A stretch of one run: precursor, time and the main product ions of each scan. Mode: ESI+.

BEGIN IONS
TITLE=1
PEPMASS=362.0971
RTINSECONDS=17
203.0522 100
185.0418 29
127.0382 27
261.0279 12
191.0387 10
145.0481 10
158.9949 10
219.0154 9
200.0439 7
85.0283 6
182.0345 6
279.0423 6
237.0250 5
97.0285 5
189.0106 4
201.0073 4
END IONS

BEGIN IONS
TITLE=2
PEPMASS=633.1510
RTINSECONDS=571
633.1498 100
357.0702 13
355.0682 10
356.0680 8
285.0073 7
301.0610 7
358.0668 7
223.0653 6
300.0622 6
225.0628 6
299.0591 6
373.0992 6
361.0266 5
287.0034 4
286.0077 4
302.0625 4
360.0287 3
226.0442 3
END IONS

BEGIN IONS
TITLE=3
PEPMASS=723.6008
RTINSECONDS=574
723.6006 100
END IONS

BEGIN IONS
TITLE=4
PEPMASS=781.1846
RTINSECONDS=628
781.1885 100
355.0693 12
357.0692 7
184.0731 6
356.0645 6
300.0650 5
372.0994 5
359.0269 5
299.0632 4
358.0730 4
223.0641 4
361.0281 3
225.0437 3
284.8098 3
285.0058 2
429.0949 2
302.0620 2
301.0627 2
END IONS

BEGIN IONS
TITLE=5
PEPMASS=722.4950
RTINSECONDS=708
685.4361 100
686.4376 25
551.3283 11
607.3926 9
495.2656 8
663.4547 7
608.3961 4
END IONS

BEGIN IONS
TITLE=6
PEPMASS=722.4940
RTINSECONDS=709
685.4372 100
686.4406 29
607.3909 11
551.3304 10
495.2665 9
663.4522 8
552.3299 6
608.3961 5
END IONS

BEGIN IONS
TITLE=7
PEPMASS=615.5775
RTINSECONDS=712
615.5803 100
END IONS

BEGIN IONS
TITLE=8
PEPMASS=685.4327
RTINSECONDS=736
685.4351 100
195.9693 3
END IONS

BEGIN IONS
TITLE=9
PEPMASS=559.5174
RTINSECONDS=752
559.5173 100
559.4205 9
END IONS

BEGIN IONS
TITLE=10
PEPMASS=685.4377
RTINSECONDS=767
685.4371 100
123.0417 4
END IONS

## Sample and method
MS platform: maXis
Run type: blank
Method: C18 UHPLC, positive mode, maXis Impact
Data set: GFOP - Food - Beverage - plate28 beverage
Repository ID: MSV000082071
